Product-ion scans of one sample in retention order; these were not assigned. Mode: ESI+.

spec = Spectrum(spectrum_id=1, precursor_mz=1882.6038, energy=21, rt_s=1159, mz=[402.3285, 457.9166, 463.4627, 612.8339, 636.1798, 675.9705, 971.1892, 1099.1268, 1335.5430, 1354.8979], I=[51, 49, 50, 57, 49, 62, 57, 100, 59, 57])

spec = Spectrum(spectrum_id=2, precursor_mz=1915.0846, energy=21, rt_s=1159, mz=[220.7285, 501.2898, 546.9692, 625.0389, 1016.4066, 1050.5537, 1343.1234], I=[81, 87, 89, 89, 85, 100, 91])

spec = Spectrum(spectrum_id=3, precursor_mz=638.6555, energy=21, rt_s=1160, mz=[102.1276, 103.1309, 137.0376, 326.7454, 444.2764, 524.6612, 554.1293], I=[100, 18, 15, 13, 14, 15, 14])

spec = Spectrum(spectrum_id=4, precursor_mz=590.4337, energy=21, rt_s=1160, mz=[91.1102, 99.9195, 102.1278, 125.9262, 196.8850, 207.9145, 223.1823, 297.2643, 297.8379, 397.9207, 445.8926, 590.4303], I=[11, 13, 100, 13, 14, 14, 12, 11, 13, 14, 12, 26])

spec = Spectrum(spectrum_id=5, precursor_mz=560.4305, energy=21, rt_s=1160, mz=[134.0545, 158.9642, 170.1539, 280.1907], I=[42, 66, 100, 54])

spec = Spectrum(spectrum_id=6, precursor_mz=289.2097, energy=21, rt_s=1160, mz=[59.0477, 60.0916, 88.1121, 113.9296, 153.9865, 184.8810, 224.8356], I=[10, 10, 100, 11, 9, 9, 11])

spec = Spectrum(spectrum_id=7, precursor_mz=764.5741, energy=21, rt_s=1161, mz=[102.1276, 764.5741], I=[100, 36])

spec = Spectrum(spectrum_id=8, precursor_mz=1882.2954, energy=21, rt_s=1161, mz=[165.2426, 176.3108, 177.7232, 354.5786, 377.1197, 490.1579, 661.8623, 713.3522, 989.5397, 1133.4648, 1620.4602], I=[88, 72, 73, 100, 80, 73, 83, 86, 75, 81, 87])

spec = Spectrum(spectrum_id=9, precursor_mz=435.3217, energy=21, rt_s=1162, mz=[98.9843, 144.9506, 272.8049, 381.6996, 435.3257], I=[53, 35, 32, 32, 100])

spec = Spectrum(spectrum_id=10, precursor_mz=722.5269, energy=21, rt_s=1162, mz=[77.9535, 88.9316, 140.9616, 495.2649, 551.3283, 600.4625, 607.3900, 663.4537, 722.5266], I=[3, 3, 3, 10, 22, 3, 34, 32, 100])

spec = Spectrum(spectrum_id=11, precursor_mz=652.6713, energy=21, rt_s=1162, mz=[70.9374, 85.9395, 88.1120, 89.9908, 122.9603, 153.1983, 165.1841, 239.7507, 280.8044, 351.7454, 413.3340, 532.9162, 565.5685, 593.5985, 610.2050, 652.6705], I=[5, 5, 100, 5, 7, 5, 5, 6, 7, 5, 6, 5, 10, 8, 6, 26])

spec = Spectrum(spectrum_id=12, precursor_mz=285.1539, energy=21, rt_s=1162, mz=[65.0782, 86.9358, 116.9662, 124.9573, 143.8240, 144.1153, 159.0133, 176.9535, 199.0439, 201.0600, 218.1080, 241.0914, 243.1071, 285.1537], I=[7, 7, 31, 8, 11, 8, 56, 7, 10, 40, 8, 20, 73, 100])

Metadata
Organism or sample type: Homo sapiens; human cytomegalovirus
Instrument: Thermo Orbitrap Exploris 240
Run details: treatment: HCMV infection with vehicle (water); strain: primary human foreskin fibroblasts (HFF); time: 72 hours post infection; material: cultured primary fibroblast cells; method: positive mode, reversed phase C18; chromatography: Reversed phase; Phenomenex Kinetex C18 (100 x 2.1mm,2.6um)
Data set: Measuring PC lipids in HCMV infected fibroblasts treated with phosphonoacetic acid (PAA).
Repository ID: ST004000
